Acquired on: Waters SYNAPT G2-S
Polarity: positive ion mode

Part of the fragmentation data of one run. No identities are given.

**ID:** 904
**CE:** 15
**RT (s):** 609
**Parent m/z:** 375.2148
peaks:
302.1827 [999], 112.0542 [618], 131.0571 [460], 314.3321 [329], 186.1034 [315], 144.0073 [301], 237.9576 [276], 294.1852 [250], 200.8631 [237], 338.8773 [237],
346.0012 [237], 233.2273 [210]

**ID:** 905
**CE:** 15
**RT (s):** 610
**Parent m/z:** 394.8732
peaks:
379.2072 [999], 381.2816 [852], 268.0400 [823], 300.2321 [823], 248.0044 [793], 266.0824 [764], 343.7102 [735], 318.2110 [676], 192.9875 [586], 223.1472 [558],
357.0302 [558], 218.0314 [500], 196.0284 [441], 376.7596 [411]

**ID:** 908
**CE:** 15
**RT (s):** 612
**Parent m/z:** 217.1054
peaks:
115.0535 [999], 202.1102 [742], 204.9452 [714], 185.1245 [485], 110.1177 [428], 202.0755 [428], 204.0816 [414], 162.1160 [385], 160.0904 [314], 175.1167 [313],
159.0690 [300], 148.0859 [271], 176.8381 [271], 161.1069 [257], 148.0720 [252], 110.8639 [228], 118.0631 [228], 196.2300 [228]

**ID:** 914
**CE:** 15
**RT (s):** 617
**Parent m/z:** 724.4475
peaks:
724.4444 [999], 559.4612 [264], 177.9974 [200], 553.7320 [191], 198.0773 [187], 394.8642 [183], 681.4312 [183], 530.8543 [170], 365.0150 [157], 523.8737 [157],
574.6807 [157], 226.2653 [153], 487.4003 [153], 362.9084 [149], 481.6960 [149], 573.6001 [149], 588.0181 [149], 333.0486 [140]

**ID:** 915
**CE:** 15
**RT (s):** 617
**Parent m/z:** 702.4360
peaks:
702.4357 [999], 668.8151 [305], 672.4381 [305], 373.1181 [284], 373.9116 [245], 421.7298 [245], 683.1074 [196], 219.2431 [196], 507.2749 [180], 178.9729 [175],
272.0099 [175], 259.0592 [169], 550.5644 [169], 550.9139 [164], 158.9653 [153], 368.0533 [153], 607.3716 [147], 294.8888 [142]

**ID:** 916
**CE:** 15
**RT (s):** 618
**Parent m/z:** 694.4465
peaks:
694.4404 [999], 414.0479 [179], 232.8960 [159], 311.2875 [135], 380.9698 [135], 405.8232 [135], 122.9263 [122], 543.9274 [101], 625.4520 [101], 634.4306 [91],
650.9103 [91], 259.8485 [88], 311.2957 [88], 360.6514 [84], 231.0012 [81], 443.8675 [81], 591.0229 [81], 226.9169 [78]

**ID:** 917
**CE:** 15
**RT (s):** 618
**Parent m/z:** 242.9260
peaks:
199.0742 [999], 115.0523 [877], 173.1181 [731], 227.2036 [585], 132.0574 [482], 135.0862 [463], 187.1120 [463], 201.1418 [463], 202.1349 [463], 227.1313 [439],
188.0950 [390], 175.8461 [389], 168.0562 [366], 172.1099 [366], 202.1090 [366], 181.0708 [341]

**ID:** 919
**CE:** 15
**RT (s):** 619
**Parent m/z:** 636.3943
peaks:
636.3920 [999], 348.0582 [120], 585.4792 [94], 448.9801 [85], 394.0016 [72], 383.3207 [69], 617.4041 [69], 500.8523 [66], 559.2994 [65], 593.9114 [62],
606.3937 [55], 362.9395 [55], 253.7616 [54], 309.0899 [54], 618.9769 [54], 477.0693 [53], 583.6505 [53], 525.7666 [51]

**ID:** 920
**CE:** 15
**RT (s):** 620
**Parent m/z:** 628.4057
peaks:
628.4056 [999], 463.9969 [148], 114.8925 [86], 240.2214 [73], 584.3683 [63], 115.0757 [57], 162.9977 [54], 379.7329 [54], 542.8311 [54], 280.2411 [50],
243.8502 [47], 242.9290 [45], 369.7611 [45], 408.0790 [45], 610.5825 [45], 243.1607 [44], 505.1958 [44], 370.2446 [42]

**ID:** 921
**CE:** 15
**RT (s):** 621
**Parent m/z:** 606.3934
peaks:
606.3948 [999], 283.9708 [58], 258.8520 [47], 158.9678 [43], 262.7182 [41], 268.8547 [40], 575.4031 [40], 531.6993 [35], 355.0666 [33], 504.4727 [32],
217.8345 [28], 497.3286 [28], 581.1442 [28], 471.2466 [26], 491.5806 [26], 551.2651 [26], 311.2911 [25], 501.4728 [25]

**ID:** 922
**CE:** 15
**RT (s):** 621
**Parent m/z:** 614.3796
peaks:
614.3746 [999], 614.3888 [910], 387.1426 [409], 526.5933 [365], 122.9278 [340], 584.3846 [334], 276.7955 [254], 271.9936 [248], 330.6739 [241], 478.7525 [229],
331.0465 [223], 538.4216 [223], 235.1184 [204], 430.0185 [180], 122.9220 [172], 282.8484 [155], 251.7769 [149], 216.8356 [136]

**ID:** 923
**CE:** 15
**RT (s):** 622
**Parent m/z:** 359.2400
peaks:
359.2410 [999], 297.7417 [165], 212.1156 [128], 319.2162 [106], 267.1357 [100], 189.1126 [90], 144.9871 [81], 342.1680 [81], 162.1292 [72], 132.1019 [59],
224.0309 [44], 300.7913 [44]

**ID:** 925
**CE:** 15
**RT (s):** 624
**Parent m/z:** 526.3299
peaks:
263.2825 [999], 391.9343 [907], 524.7955 [891], 212.9459 [860], 480.7162 [753], 403.6601 [707], 268.7568 [661], 420.8262 [645], 523.2468 [630], 386.7412 [615],
444.3505 [615], 325.9633 [599], 181.9395 [584], 283.6909 [584], 113.9742 [569], 268.8420 [569], 526.3243 [569], 326.7484 [559]

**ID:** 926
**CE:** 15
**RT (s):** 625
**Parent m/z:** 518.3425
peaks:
518.3422 [999], 247.0580 [122], 219.8168 [120], 112.8925 [115], 224.8631 [112], 428.2564 [110], 136.9005 [105], 315.2957 [105], 515.0636 [99], 397.1134 [92],
317.2828 [89], 425.7663 [89], 512.1238 [89], 230.9855 [84], 381.1010 [84], 446.8027 [84], 174.8081 [82], 310.7989 [82]

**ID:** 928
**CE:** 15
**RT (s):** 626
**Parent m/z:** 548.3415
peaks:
217.0836 [999], 548.3417 [867], 122.9252 [622], 309.1709 [573], 459.4979 [524], 298.3504 [508], 267.2598 [475], 261.0975 [459], 511.4085 [459], 174.9348 [442],
224.9175 [442], 275.9654 [377], 361.3247 [360], 177.1617 [360], 365.9135 [344], 273.9330 [328], 214.9342 [311], 367.8048 [311]

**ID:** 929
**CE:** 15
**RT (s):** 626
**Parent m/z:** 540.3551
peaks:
271.0353 [999], 356.0640 [803], 504.1884 [760], 540.3605 [652], 483.7446 [608], 236.8105 [586], 452.1489 [543], 474.3168 [521], 406.9500 [478], 338.9778 [456],
135.9484 [455], 253.0485 [389], 261.9781 [326]

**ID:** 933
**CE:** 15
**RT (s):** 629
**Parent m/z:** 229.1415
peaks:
229.1448 [999], 189.1129 [551], 172.0875 [517], 173.0952 [482], 167.0705 [471], 184.1097 [436], 114.0537 [390], 133.0614 [390], 134.1003 [390], 106.0643 [379],
214.0510 [264], 174.1289 [241], 169.0754 [230], 108.0816 [228], 133.0740 [205], 171.0912 [195], 130.0645 [184], 132.0686 [184]

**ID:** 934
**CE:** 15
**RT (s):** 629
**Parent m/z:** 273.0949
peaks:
273.0977 [999], 127.0549 [649], 214.8037 [636], 162.1045 [454], 175.1254 [402], 192.1477 [312], 145.1031 [285], 231.1454 [272], 229.2707 [271], 124.9999 [247],
240.1492 [247], 135.0925 [221], 168.0833 [195], 230.1038 [182]

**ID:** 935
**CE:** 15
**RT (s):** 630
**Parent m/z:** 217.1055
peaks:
173.1081 [999], 147.0800 [745], 130.0628 [677], 115.0571 [620], 217.1033 [593], 128.0522 [592], 132.0699 [575], 201.1150 [491], 115.0523 [463], 135.0904 [457],
180.1528 [440], 172.0960 [406], 165.1377 [372], 175.1001 [372], 152.0638 [322], 120.0797 [288], 158.0714 [271], 107.0601 [254]

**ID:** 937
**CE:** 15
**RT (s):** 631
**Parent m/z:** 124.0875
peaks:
102.0802 [999], 109.0789 [619], 124.0914 [559], 117.9500 [501], 103.0774 [471], 119.9310 [471], 121.0682 [412]

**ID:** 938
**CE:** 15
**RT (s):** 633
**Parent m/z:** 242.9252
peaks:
133.0886 [999], 160.1085 [914], 145.0866 [829], 185.0957 [765], 183.0969 [744], 100.9375 [617], 170.0949 [595], 228.1536 [595], 148.0016 [574], 122.0726 [553],
202.1425 [553], 167.0827 [531], 196.0963 [531], 174.1032 [510], 148.0906 [489], 118.0132 [446], 188.1184 [425], 209.1144 [383]

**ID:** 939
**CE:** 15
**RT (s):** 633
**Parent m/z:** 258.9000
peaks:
203.0852 [999], 147.0914 [866], 126.0788 [865], 146.0714 [799], 124.0855 [777], 134.0976 [710], 101.0604 [688], 145.0794 [639], 155.0892 [621], 150.0900 [599],
161.0428 [555], 167.9723 [488], 216.1797 [466], 198.0760 [444], 118.0635 [422], 148.1173 [415], 133.0753 [400], 116.0583 [333]

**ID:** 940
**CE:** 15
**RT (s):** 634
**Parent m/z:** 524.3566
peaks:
248.0738 [999], 392.0783 [999], 369.7997 [874], 430.9633 [728], 435.0308 [728], 323.0477 [624], 497.0589 [541], 524.3496 [539], 468.4328 [500], 186.9364 [479],
524.3644 [431], 283.1758 [416], 357.1374 [395], 391.8896 [395], 254.2773 [333], 481.1837 [333], 389.1029 [312], 522.5893 [312]

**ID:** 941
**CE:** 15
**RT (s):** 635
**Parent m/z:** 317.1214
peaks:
184.8922 [999], 317.1187 [979], 277.0819 [369], 220.2671 [368], 168.9982 [357], 251.0465 [250], 200.1424 [226], 248.1800 [226], 313.1107 [214], 201.1115 [178]

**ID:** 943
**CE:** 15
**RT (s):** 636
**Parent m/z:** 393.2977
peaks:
393.2928 [999], 393.3001 [911], 139.1781 [599], 217.9990 [539], 300.0068 [454], 149.0258 [394], 192.0904 [377], 361.3016 [377], 114.9369 [368], 188.8829 [360],
287.3469 [360], 365.7316 [360], 286.2953 [351], 295.7430 [334], 329.8299 [334], 124.1500 [325], 136.0707 [325], 283.1515 [325]

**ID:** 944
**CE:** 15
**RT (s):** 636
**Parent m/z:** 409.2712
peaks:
403.0967 [999], 381.8030 [822], 166.0249 [628], 356.9865 [628], 161.1693 [564], 292.1111 [564], 397.9756 [403], 251.0465 [387], 320.2869 [387], 324.2414 [387],
352.1559 [354], 176.2088 [306], 301.0245 [290], 367.1666 [290], 400.4088 [274], 345.1625 [258], 388.8716 [258], 151.1962 [242]

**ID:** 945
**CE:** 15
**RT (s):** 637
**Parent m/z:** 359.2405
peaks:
359.2408 [999], 158.0518 [62], 201.0057 [62], 177.1225 [51], 148.1172 [50], 352.0995 [42], 205.8121 [39], 208.1134 [39], 224.0310 [36], 182.0885 [32],
321.9667 [32], 315.1459 [29], 191.0977 [27], 255.1277 [26], 346.0350 [26], 322.9846 [23], 146.1568 [21], 193.8144 [21]

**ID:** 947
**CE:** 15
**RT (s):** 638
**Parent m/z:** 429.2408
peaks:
311.2927 [999], 205.0160 [308], 170.9441 [285], 311.2995 [241], 224.9285 [224], 112.9600 [200], 271.1583 [185], 216.1318 [146], 373.1860 [123], 268.0637 [116],
312.3016 [116]

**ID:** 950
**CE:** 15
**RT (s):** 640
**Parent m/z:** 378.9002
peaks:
342.8079 [999], 117.1436 [953], 282.9552 [906], 119.0845 [859], 373.7534 [767], 374.2691 [767], 273.0860 [697], 350.7188 [674], 273.2959 [627], 356.1918 [604],
228.9691 [534], 186.8226 [531], 158.0905 [511], 172.1103 [511], 272.8993 [511], 178.8266 [488], 279.0955 [488], 165.8799 [485]

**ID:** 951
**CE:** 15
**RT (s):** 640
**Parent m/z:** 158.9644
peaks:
157.0845 [999], 116.0602 [946], 131.0878 [799], 147.0800 [749], 119.0590 [699], 122.0706 [699]

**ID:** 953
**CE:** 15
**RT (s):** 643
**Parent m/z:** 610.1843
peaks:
355.0703 [999], 266.9991 [509], 356.0707 [392], 281.0507 [384], 221.0861 [374], 267.9998 [278], 357.0707 [235], 357.0636 [185], 326.9672 [177], 283.0477 [112],
207.0322 [111], 268.9916 [108], 147.0678 [96], 282.0553 [95], 282.0477 [92], 149.0470 [77], 285.0162 [76], 400.9865 [68]

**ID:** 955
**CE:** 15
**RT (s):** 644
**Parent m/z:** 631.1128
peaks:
631.1116 [999], 122.9257 [241], 294.9794 [81], 313.6877 [81], 158.9653 [78], 455.5150 [75], 618.6283 [72], 386.9926 [71], 285.0941 [68], 564.2446 [68],
196.9127 [66], 537.2394 [66], 379.9004 [65], 402.4828 [63], 424.1907 [63], 508.6156 [63], 623.3546 [63], 362.9757 [57]

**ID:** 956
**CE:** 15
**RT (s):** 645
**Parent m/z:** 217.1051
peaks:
147.1020 [999], 177.0482 [535], 217.1028 [523], 149.1216 [519], 113.8949 [469], 158.0713 [362], 160.0918 [346], 174.0943 [330], 147.0978 [284], 162.1017 [281],
177.1408 [236], 136.0847 [220]

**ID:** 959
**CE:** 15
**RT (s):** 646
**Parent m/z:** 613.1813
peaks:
357.0696 [999], 267.0013 [723], 221.0847 [597], 355.0711 [395], 326.9667 [385], 281.0532 [343], 283.0465 [297], 395.7026 [280], 122.9270 [265], 218.0219 [232],
224.0832 [232], 285.0139 [232], 454.3666 [227], 419.0169 [222], 491.0641 [211], 400.9860 [195], 342.6602 [174], 268.0041 [172]

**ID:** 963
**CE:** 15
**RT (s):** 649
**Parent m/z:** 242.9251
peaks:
228.1767 [999], 160.0862 [650], 158.0863 [555], 202.1228 [491], 204.1516 [444], 240.0820 [412], 201.1145 [380], 124.0865 [365], 134.1019 [365], 201.1017 [333],
105.0449 [285], 199.0691 [285], 160.0971 [238], 164.8555 [222], 226.0670 [222]

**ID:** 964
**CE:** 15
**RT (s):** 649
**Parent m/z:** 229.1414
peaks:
174.1261 [999], 229.1414 [651], 171.0912 [528], 175.0838 [427], 188.1184 [393], 141.0596 [382], 168.0823 [382], 212.0703 [348], 150.0781 [314], 198.1097 [302],
150.1048 [292], 158.1001 [292], 122.0839 [281], 130.9672 [281], 189.1113 [270], 212.2373 [270], 147.0923 [258], 201.1396 [258]

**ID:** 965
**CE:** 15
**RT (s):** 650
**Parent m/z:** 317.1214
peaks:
317.1201 [999], 132.0796 [353], 198.1057 [308], 260.1165 [285], 202.0827 [180], 119.0842 [143], 280.1145 [128], 300.1720 [128], 130.9659 [120], 176.1078 [113]

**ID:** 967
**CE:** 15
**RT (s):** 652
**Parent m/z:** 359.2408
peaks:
359.2421 [999], 330.1642 [87], 224.0282 [85], 182.8531 [80], 282.1106 [78], 304.0430 [74], 276.3259 [72], 161.0805 [68], 339.4217 [68], 288.2962 [64],
244.0833 [62], 289.0352 [62], 212.1435 [60], 130.8996 [56], 193.9910 [54], 243.1657 [54], 345.4036 [51], 226.7417 [49]

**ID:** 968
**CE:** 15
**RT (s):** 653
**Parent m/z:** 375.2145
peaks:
301.2940 [999], 226.1149 [978], 326.0267 [914], 328.8087 [850], 222.1501 [680], 228.1537 [617], 237.2012 [595], 136.0036 [574], 328.2639 [574], 340.0549 [574],
279.2890 [553], 135.0926 [531], 263.1888 [531], 294.7702 [510], 273.8392 [468], 238.1075 [446], 148.8790 [381], 174.9348 [340]

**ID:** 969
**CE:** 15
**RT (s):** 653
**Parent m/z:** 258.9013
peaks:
107.0730 [999], 163.1050 [910], 200.0985 [799], 147.1082 [621], 113.9630 [599], 167.0853 [488], 217.1490 [444], 228.0153 [422], 164.1199 [400], 177.1007 [375],
205.1062 [333], 212.1410 [333], 219.0573 [311]

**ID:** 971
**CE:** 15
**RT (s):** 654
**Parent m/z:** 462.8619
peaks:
247.0326 [999], 190.9141 [899], 296.8492 [866], 226.0334 [833], 258.1638 [699], 397.1983 [633], 174.9347 [622], 425.1843 [533]

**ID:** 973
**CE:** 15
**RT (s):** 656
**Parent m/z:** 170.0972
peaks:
152.0644 [999], 170.0950 [840], 142.1709 [314], 130.0298 [285], 155.1517 [255], 153.1520 [238], 102.8769 [228], 130.1527 [219], 153.8343 [209], 122.8709 [190],
146.9089 [190], 135.0533 [181], 146.8317 [181], 162.9164 [181], 122.1600 [171], 102.0185 [158], 132.0053 [152], 138.1607 [143]

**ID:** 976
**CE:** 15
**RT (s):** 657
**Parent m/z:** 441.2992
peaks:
441.3004 [999], 106.0036 [945], 196.1092 [517], 224.0238 [396], 105.9879 [362], 246.1327 [362], 283.2607 [362], 434.4326 [362], 176.1192 [327], 158.8776 [276],
338.9634 [258], 339.0450 [258], 406.9361 [258], 315.1639 [241]

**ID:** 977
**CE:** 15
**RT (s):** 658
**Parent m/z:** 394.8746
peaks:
377.6621 [999], 263.1285 [861], 183.0392 [723], 264.1541 [620], 346.2780 [620], 263.0873 [517], 307.7392 [517], 156.9948 [482], 193.0469 [482]

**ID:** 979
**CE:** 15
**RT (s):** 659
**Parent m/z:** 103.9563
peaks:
100.0096 [999], 102.3621 [695]

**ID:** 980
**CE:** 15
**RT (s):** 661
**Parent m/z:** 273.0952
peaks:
200.8218 [999], 273.0924 [305], 213.1481 [268], 140.1105 [259], 143.0621 [250], 176.1074 [231], 161.1040 [213], 213.1025 [213], 141.0714 [194], 261.1144 [194],
122.0709 [176], 232.1415 [176], 256.2013 [176], 132.8926 [166], 108.0834 [157], 132.1328 [153]

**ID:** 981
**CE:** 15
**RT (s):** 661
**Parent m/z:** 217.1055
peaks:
159.0882 [999], 109.0429 [774], 162.1023 [757], 174.0685 [651], 107.0638 [598], 175.1062 [458], 119.0583 [440], 178.1370 [440], 176.9912 [405], 134.0692 [403],
104.0498 [370], 184.1029 [334], 192.0840 [334], 117.0592 [299], 146.0946 [281], 121.0872 [264], 166.0607 [264], 145.0887 [246]

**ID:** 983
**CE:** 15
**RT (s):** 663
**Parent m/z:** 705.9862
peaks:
122.9249 [999], 226.9502 [999], 486.9080 [821], 576.8486 [799], 139.9115 [733], 135.0047 [688], 266.8400 [688], 282.9561 [666], 361.2786 [644], 663.4588 [599],
436.7550 [533], 216.9634 [466], 311.1572 [466], 434.7912 [466], 491.2826 [466], 284.8388 [444], 433.4961 [444], 300.8875 [422]

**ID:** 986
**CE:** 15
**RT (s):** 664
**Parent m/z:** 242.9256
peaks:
175.0891 [999], 211.1070 [557], 172.1133 [538], 148.0800 [535], 145.0899 [500], 153.9046 [500], 177.0114 [500], 196.1031 [461], 214.1121 [461], 148.1160 [403],
159.0939 [365], 198.1068 [365], 228.1524 [365], 191.0887 [346], 203.1603 [307], 124.0892 [288], 131.0663 [288], 198.1226 [288]

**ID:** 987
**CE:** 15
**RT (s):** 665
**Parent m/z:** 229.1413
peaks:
158.1168 [999], 160.1044 [935], 191.1340 [553], 178.9638 [531], 190.1093 [531], 215.0822 [510], 166.0659 [489], 132.0775 [488], 211.1038 [420], 198.0926 [404],
215.1660 [404], 175.1212 [383], 212.1419 [383], 158.0975 [340], 167.0730 [319], 174.1301 [319], 199.0935 [319], 201.0894 [298]

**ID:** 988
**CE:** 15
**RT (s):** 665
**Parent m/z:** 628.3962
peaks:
357.0090 [999], 190.9136 [981], 363.9083 [726], 589.3704 [726], 122.9229 [715], 520.2465 [636], 628.3904 [636], 310.9818 [618], 443.1829 [618], 539.8917 [618],
404.2604 [527], 615.6303 [490], 364.9691 [472], 577.4196 [472], 581.5191 [472], 244.8897 [454], 394.8724 [436], 485.6742 [418]

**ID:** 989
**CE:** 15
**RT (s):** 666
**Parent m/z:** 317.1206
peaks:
317.1251 [999], 240.9122 [252], 198.8255 [231], 222.0034 [210], 271.8562 [200], 151.0881 [158]

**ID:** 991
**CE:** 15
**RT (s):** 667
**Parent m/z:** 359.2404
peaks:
359.2387 [999], 315.7112 [208], 313.1984 [177], 347.8322 [161], 216.8434 [136], 253.1434 [129], 287.7274 [126], 284.7006 [123], 298.2764 [120], 326.0998 [120],
268.2120 [114], 218.0121 [104], 304.0138 [104], 152.1367 [101], 341.2413 [101], 117.0849 [95], 160.1968 [95], 190.2166 [95]

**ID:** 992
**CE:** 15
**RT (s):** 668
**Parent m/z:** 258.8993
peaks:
145.0748 [999], 171.1712 [940], 109.9162 [783], 157.1015 [627], 142.9523 [568], 231.1443 [568], 144.0519 [548], 209.1485 [548], 104.9980 [509], 201.0739 [490],
253.7900 [450], 164.0946 [450], 176.1046 [392], 120.0779 [372], 159.1024 [372], 129.0706 [365], 147.1095 [353], 144.0818 [333]

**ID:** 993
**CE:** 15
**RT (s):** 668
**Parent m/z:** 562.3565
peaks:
122.9257 [999], 316.9149 [804], 234.8918 [682], 532.7301 [658], 299.3156 [609], 226.9104 [560], 495.3421 [560], 529.9244 [560], 128.9360 [536], 376.0707 [512],
209.0202 [487], 275.2745 [463], 276.8666 [463], 496.3535 [463], 417.1379 [439], 427.9015 [439], 542.7296 [390], 426.9847 [366]

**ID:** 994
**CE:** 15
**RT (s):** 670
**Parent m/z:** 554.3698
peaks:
216.8385 [999], 367.1559 [651], 114.8930 [442], 404.1952 [349], 421.1311 [349], 284.1162 [325]

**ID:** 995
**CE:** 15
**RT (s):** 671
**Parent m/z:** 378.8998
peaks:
124.1110 [999], 176.0667 [868], 293.1427 [667], 131.8364 [598], 180.1441 [467], 299.0956 [467]

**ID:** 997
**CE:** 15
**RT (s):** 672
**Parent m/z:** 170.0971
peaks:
142.0533 [999], 148.9595 [999], 170.0933 [999], 132.0820 [954], 152.0629 [954], 103.9704 [726], 100.8767 [636], 114.0972 [613], 105.9226 [590], 154.0620 [568],
151.8130 [522], 157.0906 [500], 158.1447 [477], 145.0873 [449], 131.0546 [407], 128.0620 [405], 127.9626 [386], 127.9310 [382]

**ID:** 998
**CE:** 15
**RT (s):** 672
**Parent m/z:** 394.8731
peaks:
182.0592 [999], 364.7144 [534], 368.4429 [493], 222.9398 [410], 334.0785 [383], 391.4496 [329], 335.3771 [315], 150.1056 [260], 335.2187 [260], 343.8393 [260],
182.0677 [254], 322.1211 [233], 158.8870 [219], 344.1601 [219], 202.9699 [205], 235.9847 [205], 281.7225 [205], 388.1329 [192]

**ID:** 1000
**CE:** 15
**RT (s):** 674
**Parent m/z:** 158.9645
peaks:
146.0735 [999], 104.8591 [750]

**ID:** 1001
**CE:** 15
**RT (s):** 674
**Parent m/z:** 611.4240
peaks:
611.4222 [999], 266.9974 [196], 267.9979 [176], 356.0766 [122], 356.0690 [119], 250.9530 [109], 223.0633 [102], 156.9920 [92], 150.0412 [87], 281.0540 [84],
411.0251 [76], 135.0045 [73], 258.8916 [73], 122.9262 [64], 323.9637 [62], 355.0750 [59], 511.8770 [59], 309.0476 [56]

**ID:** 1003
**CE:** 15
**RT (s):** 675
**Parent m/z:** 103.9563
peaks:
102.0073 [999]

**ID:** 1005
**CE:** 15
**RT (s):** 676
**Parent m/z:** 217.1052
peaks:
217.1063 [999], 159.0685 [640], 161.1070 [589], 162.1044 [584], 118.0631 [509], 115.1203 [507], 153.0605 [435], 118.0551 [384]

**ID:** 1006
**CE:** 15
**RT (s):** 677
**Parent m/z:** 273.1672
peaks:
273.1670 [999], 211.1112 [303], 182.0281 [279], 261.0920 [262], 130.0647 [237], 133.0601 [213], 164.0973 [213], 208.1097 [213], 172.1118 [180], 231.1242 [180],
202.0761 [172], 175.1319 [164], 204.1730 [164], 223.8617 [164], 161.1081 [156], 190.0900 [156], 216.0910 [156], 229.0507 [147]

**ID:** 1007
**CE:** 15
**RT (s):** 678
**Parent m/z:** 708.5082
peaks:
495.2634 [999], 496.2758 [517], 663.4536 [396], 439.2032 [300], 551.3218 [295], 440.2101 [251], 551.3371 [242], 552.3417 [217], 608.3896 [208], 664.4662 [207],
607.3823 [199], 639.7631 [178], 607.3973 [151], 218.9876 [138], 463.8334 [135], 383.1504 [132], 561.1547 [130], 665.4644 [129]

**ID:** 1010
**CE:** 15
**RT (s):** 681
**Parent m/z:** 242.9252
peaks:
156.0735 [999], 168.0683 [809], 174.0994 [751], 118.0652 [712], 199.0957 [674], 233.9373 [597], 115.0570 [593], 226.1370 [539], 158.0947 [443], 124.1115 [404],
225.9011 [385], 140.0199 [366], 214.1567 [366], 145.0912 [347], 188.0824 [327], 125.8919 [289], 136.1331 [270]

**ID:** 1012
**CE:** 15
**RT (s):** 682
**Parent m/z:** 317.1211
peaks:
162.1217 [999], 317.1252 [902], 275.2467 [739], 314.7990 [695], 277.0744 [500], 148.0660 [413], 234.2724 [413], 257.0799 [411], 236.1069 [369], 212.8472 [347],
228.0947 [326], 185.0553 [304]

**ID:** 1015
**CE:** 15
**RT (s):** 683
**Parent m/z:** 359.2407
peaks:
359.2394 [999], 159.1567 [118], 291.3222 [106], 156.0104 [82], 175.9042 [77], 306.7645 [75], 276.9070 [63], 311.7977 [61], 179.0705 [57], 301.1452 [57],
109.1048 [55], 307.9691 [55], 311.9197 [55], 151.1274 [54], 198.9534 [54], 228.0511 [54], 247.9257 [54], 100.0893 [50]

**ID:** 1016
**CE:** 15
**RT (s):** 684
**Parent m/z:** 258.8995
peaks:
247.1395 [999], 159.0935 [770], 109.0764 [666], 162.0764 [541], 204.9299 [541], 122.0724 [458], 135.0895 [458], 133.0896 [416], 172.1232 [416], 186.2383 [416],
190.8888 [395], 240.0395 [395], 243.8333 [395], 158.0974 [375], 160.0867 [312], 201.1006 [312], 162.0891 [291]

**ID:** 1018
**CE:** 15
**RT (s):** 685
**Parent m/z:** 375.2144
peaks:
375.2171 [999], 232.1820 [946], 262.1105 [736], 195.9970 [657], 225.0635 [447], 244.1083 [394]

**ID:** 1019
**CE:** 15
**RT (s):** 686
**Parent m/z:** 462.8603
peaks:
124.9557 [999], 438.8619 [966], 122.9247 [932], 311.0640 [633], 184.9602 [483], 415.9759 [483], 124.9219 [266], 280.2271 [250], 282.2025 [250]

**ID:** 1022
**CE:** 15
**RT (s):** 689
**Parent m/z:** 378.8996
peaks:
135.1199 [999], 274.0278 [434], 261.1432 [391], 312.9019 [391], 107.9665 [326], 280.0954 [326]

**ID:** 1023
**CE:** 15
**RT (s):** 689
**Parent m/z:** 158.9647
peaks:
132.0850 [999], 147.0903 [685], 121.0790 [599], 148.0988 [542], 117.0464 [514]

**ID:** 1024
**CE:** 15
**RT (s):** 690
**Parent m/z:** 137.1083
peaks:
137.1103 [999]
